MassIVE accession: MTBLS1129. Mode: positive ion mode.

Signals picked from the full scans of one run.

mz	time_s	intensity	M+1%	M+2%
431.533	130	3.8e3	71	-
326.167	131	4.9e3	-	-
533.330	131	2.9e3	-	-
275.987	131	2.7e3	-	-
301.133	131	3.8e3	-	-
390.201	131	3.2e3	55	-
282.903	131	3.2e3	-	-
302.926	131	2.6e3	-	-
316.654	131	2.6e3	-	-
249.159	131	2.6e3	-	-
612.819	132	1.5e4	66	-
421.531	132	1.0e4	55	-
302.413	132	7.3e3	-	-
490.785	132	6.0e3	60	-
302.664	132	5.6e3	-	-
306.916	132	5.4e3	-	-
631.794	132	4.6e3	55	-
307.167	132	3.8e3	-	-
402.885	132	2.5e3	-	-
207.111	132	6.5e3	-	-
370.235	132	3.6e3	-	-
316.401	132	3.5e3	-	-
225.124	132	2.9e3	-	-
201.044	132	3.5e3	-	-
236.992	132	3.4e3	-	-
397.207	132	3.3e3	-	-
432.701	133	4.1e3	40	-
449.246	133	2.7e3	68	-
337.131	133	1.4e4	16	-
297.170	133	8.3e3	36	-
254.135	133	5.4e3	-	-
403.553	133	4.9e3	-	-
270.090	133	4.2e3	-	-
173.079	133	3.6e3	-	-
482.759	133	3.0e3	-	-
513.797	133	2.8e3	38	-
228.100	134	2.8e3	-	-
195.062	134	2.8e3	-	-
472.757	134	6.1e3	51	-
517.265	134	5.3e3	29	-
384.184	134	5.2e3	37	-
729.413	134	3.6e3	32	-
218.977	134	2.9e3	-	-
89.507	134	2.7e3	-	-
173.929	134	2.7e3	-	-
394.718	134	2.6e3	-	-
409.717	134	2.4e3	-	-
485.358	135	8.2e3	27	-
271.916	135	3.7e3	-	-
243.181	135	3.1e3	-	-
241.995	135	2.6e3	-	-
424.698	135	3.9e3	-	-
420.258	135	2.6e3	-	-
391.228	136	1.5e4	53	-
229.152	136	7.8e3	-	-
586.335	136	3.2e3	66	-
282.907	136	3.0e3	-	-
164.093	136	3.0e3	-	-
476.755	137	5.8e3	20	-
318.175	137	4.1e3	54	-
428.259	137	2.9e3	-	-
239.966	137	8.0e3	-	-
331.143	137	5.5e3	-	-
462.222	137	2.8e3	-	-
257.979	137	1.1e4	-	-
500.923	138	4.1e3	84	-
340.684	138	3.9e3	43	-
560.770	138	2.8e3	-	-
231.907	138	4.6e3	-	-
201.109	138	4.1e3	-	-
503.618	138	3.1e3	82	-
636.297	138	3.0e3	59	-
142.976	138	1.6e4	-	-
279.096	138	6.2e3	-	-
230.141	138	4.8e3	-	-
571.056	138	4.7e3	37	-
320.079	138	4.4e3	-	-
218.974	138	2.7e3	-	-
561.565	138	2.6e3	87	-
241.999	138	2.6e3	-	-
136.062	138	1.0e4	8	-
544.057	138	4.7e3	-	-
571.308	138	4.1e3	-	-
588.817	138	3.6e3	-	-
353.218	138	3.6e3	-	-
561.812	138	3.1e3	-	-
588.570	138	2.9e3	79	-
477.257	138	2.9e3	70	-
371.122	138	2.5e3	-	-
330.200	138	2.5e3	-	-
724.741	138	2.5e3	134	-
375.188	139	1.3e4	17	-
494.007	139	3.7e3	66	-
543.806	139	3.7e3	73	-
494.257	139	3.6e3	-	-
271.916	139	3.5e3	-	-
570.806	139	3.4e3	-	-
129.979	139	2.8e3	-	-
551.309	139	5.6e3	77	-
569.319	139	4.0e3	-	-
734.742	139	3.7e3	133	-
236.992	139	3.0e3	-	-
569.068	139	2.9e3	101	-
551.560	139	6.3e3	-	-
236.073	139	4.0e3	-	-
346.223	140	1.1e4	-	-
334.139	140	2.9e3	-	-
166.123	140	4.6e3	-	-
276.181	140	4.3e3	-	-
348.176	140	4.2e3	-	-
132.081	140	1.4e4	17	-
117.058	140	1.4e4	-	-
115.054	140	1.2e4	16	-
130.064	140	9.5e3	11	-
188.318	140	9.3e3	-	-
373.000	140	7.8e3	16	-
306.039	140	7.6e3	14	-
243.044	140	7.4e3	-	-
435.239	140	7.1e3	44	-
302.080	140	5.6e3	-	-
498.262	140	5.0e3	-	-
447.133	140	4.6e3	-	-
229.155	140	4.2e3	-	-
664.968	140	4.1e3	96	-
548.938	140	3.7e3	-	-
341.014	140	3.5e3	-	-
391.010	140	3.0e3	-	-
193.519	140	2.6e3	-	-
311.031	140	2.5e3	-	-
470.332	140	2.5e3	-	-
622.074	141	1.2e4	89	-
142.064	141	8.1e3	-	-
498.064	141	7.3e3	-	-
622.829	141	6.2e3	-	-
497.862	141	6.0e3	-	-
664.975	141	4.6e3	85	-
631.811	141	4.1e3	39	-
796.294	141	4.0e3	46	-
261.143	141	3.8e3	-	-
235.671	141	3.6e3	-	-
178.134	141	3.4e3	-	-
160.077	141	3.3e3	-	-
829.099	141	2.9e3	118	-
631.560	141	2.9e3	99	-
244.165	141	2.9e3	-	-
498.465	141	2.6e3	-	-
167.551	141	2.6e3	-	-
442.991	141	2.5e3	51	-
389.201	141	2.9e3	-	-
366.184	141	1.5e4	54	-
548.772	141	9.1e3	68	-
590.314	141	6.9e3	-	-
416.246	141	4.5e3	49	-
590.561	142	3.6e3	-	-
426.736	142	3.3e3	52	-
378.834	142	3.0e3	-	-
708.358	142	4.5e3	-	-
566.887	142	3.1e3	-	-
639.838	142	2.7e3	87	-
708.106	142	2.7e3	121	-
567.088	142	2.7e3	-	-
367.656	142	3.5e3	40	-
640.085	142	2.6e3	-	-
239.969	143	8.2e3	-	-
405.601	143	4.6e3	43	-
475.751	143	4.3e3	-	-
378.639	143	3.4e3	78	-
441.330	143	9.0e3	21	-
633.333	143	7.4e3	97	-
221.169	143	6.1e3	-	-
718.038	143	3.5e3	100	-
379.632	143	3.2e3	-	-
475.251	143	9.0e3	56	-
475.503	143	8.2e3	-	-
281.113	143	6.7e3	-	-
682.041	143	6.0e3	107	-
114.091	143	3.6e3	-	-
282.907	143	3.3e3	-	-
658.836	143	2.9e3	34	-
484.739	143	2.6e3	-	-
534.291	143	1.3e4	87	-
400.971	144	8.1e3	41	-
401.223	144	6.5e3	-	-
509.608	144	2.7e3	84	-
546.938	144	2.6e3	73	-
437.260	144	1.1e4	49	-
692.044	144	7.4e3	124	-
448.254	144	2.5e3	-	-
590.302	145	5.1e3	21	-
590.054	145	4.0e3	86	-
448.749	145	3.7e3	44	-
488.728	145	3.1e3	56	-
276.181	145	2.9e3	-	-
390.189	145	2.5e3	-	-
261.143	145	9.7e3	-	-
281.058	145	8.8e3	-	-
362.193	145	5.7e3	-	-
437.569	145	3.9e3	84	-
655.849	145	3.0e3	70	-
718.307	146	7.5e3	-	-
547.622	146	6.5e3	17	-
378.631	146	5.4e3	44	-
145.002	146	3.3e3	-	-
293.699	146	2.7e3	-	-
558.289	146	2.5e3	41	-
533.666	146	1.3e4	10	-
283.175	146	1.1e4	12	-
236.073	146	4.1e3	-	-
572.291	146	3.4e3	72	-
676.574	146	3.4e3	-	-
288.169	146	3.1e3	-	-
534.472	146	3.0e3	-	-
462.234	146	2.9e3	-	-
461.988	146	2.6e3	64	-
888.762	146	2.5e3	132	-
666.827	147	1.3e4	105	-
534.065	147	1.2e4	-	-
475.915	147	8.2e3	76	-
667.577	147	6.6e3	-	-
534.266	147	6.6e3	-	-
239.969	147	8.5e3	-	-
70.013	147	5.8e3	-	-
504.936	147	3.0e3	92	-
316.212	147	1.1e4	-	-
361.674	147	4.0e3	-	-
129.978	147	3.3e3	-	-
139.018	148	1.4e4	-	-
231.907	148	5.2e3	-	-
218.977	148	2.8e3	-	-
272.933	148	8.0e3	-	-
118.122	148	6.7e3	-	-
258.130	148	3.1e3	-	-
230.890	148	2.9e3	-	-
489.699	148	2.6e3	-	-
470.722	149	9.6e3	76	-
547.949	149	6.2e3	94	-
367.194	149	4.4e3	-	-
461.248	149	3.9e3	77	-
326.799	149	3.1e3	-	-
436.197	149	3.0e3	-	-
241.999	149	2.5e3	-	-
458.584	149	1.6e4	70	-
301.119	149	1.1e4	13	6
691.365	149	2.5e3	-	-
687.372	149	5.8e3	68	-
430.883	149	4.4e3	73	-
333.879	149	4.3e3	56	-
244.155	149	3.4e3	-	-
500.312	149	2.8e3	62	-
506.239	149	2.5e3	-	-
424.897	149	9.3e3	66	-
636.841	149	4.1e3	63	-
494.621	149	3.8e3	96	-
213.983	149	3.0e3	-	-
371.219	149	2.6e3	-	-
174.022	150	9.8e3	-	-
384.772	150	7.3e3	45	-
279.092	150	6.5e3	-	-
505.263	150	3.2e3	73	-
520.242	150	5.3e3	76	-
760.882	150	4.8e3	80	-
779.854	150	2.8e3	39	-
438.915	150	3.5e3	-	-
352.220	150	3.2e3	46	-
282.903	151	3.6e3	-	-
198.941	151	1.7e4	-	-
188.920	151	1.1e4	-	-
280.099	151	1.0e4	-	-
88.022	151	9.5e3	-	-
120.082	151	7.4e3	-	-
100.113	151	6.2e3	-	-
361.869	151	2.8e3	-	-
585.373	151	1.2e4	27	-
169.046	151	6.9e3	-	-
392.929	152	5.7e3	-	-
534.253	152	2.8e3	51	-
535.882	152	2.8e3	68	-
517.910	152	2.5e3	135	-
765.369	152	1.2e4	78	-
523.232	152	1.0e4	76	-
392.675	152	6.4e3	39	-
295.127	152	3.3e3	-	-
508.970	153	2.8e3	78	-
396.874	153	4.4e3	57	-
130.158	153	4.1e3	-	-
167.548	153	3.0e3	-	-
588.525	153	2.6e3	80	-
820.904	153	2.5e3	78	-
327.200	153	1.5e4	15	-
344.227	153	1.1e4	15	-
396.173	153	4.2e3	-	-
588.777	153	3.4e3	50	-
271.916	153	3.3e3	-	-
129.978	153	3.0e3	-	-
365.157	153	2.6e3	-	-
528.788	153	2.6e3	-	-
298.039	154	3.5e3	-	-
147.091	154	4.9e3	-	-
258.130	154	3.1e3	-	-
463.910	155	1.1e4	76	-
695.359	155	4.0e3	72	-
372.218	155	3.8e3	41	-
282.907	155	3.8e3	-	-
546.776	155	5.8e3	-	-
218.151	155	5.5e3	-	-
546.526	155	4.8e3	71	-
578.798	155	2.8e3	53	-
358.198	155	9.0e3	-	-
526.292	155	8.7e3	34	-
526.045	155	8.0e3	70	-
472.286	155	4.5e3	59	-
167.551	155	2.7e3	-	-
701.055	155	2.7e3	110	-
460.239	156	2.5e3	-	-
627.830	156	3.4e3	89	-
777.062	156	2.6e3	73	-
660.919	156	1.4e4	-	-
770.734	156	1.4e4	-	-
660.630	156	1.2e4	-	-
827.920	156	1.2e4	136	-
770.567	156	1.2e4	116	-
661.059	156	8.7e3	-	-
771.068	156	8.7e3	-	-
578.302	156	7.9e3	-	-
661.206	156	6.6e3	-	-
578.431	156	6.4e3	-	-
709.652	156	6.4e3	49	-
924.676	156	6.4e3	-	-
452.730	156	6.2e3	44	-
679.066	156	5.7e3	-	-
578.554	156	5.6e3	-	-
578.177	156	5.5e3	60	-
792.079	156	5.1e3	48	-
660.487	156	4.8e3	38	-
993.301	156	4.8e3	-	-
770.400	156	4.5e3	66	-
925.084	156	4.3e3	-	-
627.997	156	3.7e3	-	-
792.410	156	3.1e3	-	-
994.101	156	3.0e3	-	-
679.497	156	2.9e3	-	-
932.065	156	2.7e3	-	-
671.214	156	2.5e3	-	-
828.087	157	1.6e4	-	-
709.795	157	1.5e4	-	-
660.775	157	1.4e4	-	-
828.424	157	1.2e4	-	-
710.365	157	9.2e3	-	-
578.308	157	8.3e3	-	-
621.448	157	7.6e3	-	-
621.322	157	7.5e3	-	-
993.505	157	7.1e3	-	-
621.195	157	6.4e3	50	-
993.702	157	6.1e3	-	-
679.212	157	5.3e3	-	-
621.571	157	5.3e3	-	-
710.509	157	5.2e3	-	-
827.755	157	4.9e3	85	-
924.877	157	4.8e3	-	-
924.474	157	4.7e3	-	-
516.290	157	4.6e3	55	-
678.924	157	4.4e3	-	-
663.795	157	4.3e3	69	-
791.906	157	4.0e3	125	-
679.355	157	3.9e3	-	-
661.346	157	3.7e3	-	-
834.410	157	3.7e3	55	-
701.353	157	3.5e3	64	-
671.067	157	3.4e3	-	-
670.919	157	3.0e3	-	-
578.054	157	2.8e3	-	-
670.781	157	2.8e3	-	-
925.279	157	2.7e3	-	-
834.743	157	2.7e3	-	-
442.867	157	2.6e3	82	-
241.995	157	2.5e3	-	-
448.188	157	1.6e4	68	-
671.779	157	8.0e3	72	-
229.133	157	4.4e3	-	-
460.838	157	3.8e3	72	-
690.752	157	3.1e3	59	-
782.409	157	2.6e3	129	-
745.417	157	4.3e3	-	-
399.522	157	4.0e3	59	-
177.138	157	3.4e3	-	-
782.570	157	2.9e3	93	-
605.836	157	2.7e3	-	-
403.894	157	2.7e3	69	-
442.590	158	4.6e3	79	-
456.846	158	2.7e3	-	-
733.844	158	3.8e3	67	-
285.203	159	7.6e3	40	-
677.494	159	2.6e3	-	-
494.774	159	5.5e3	62	-
190.089	159	2.8e3	-	-
388.253	160	1.3e4	16	-
371.229	160	6.7e3	-	-
458.256	160	4.0e3	59	-
366.899	160	3.4e3	68	-
391.949	160	3.2e3	37	-
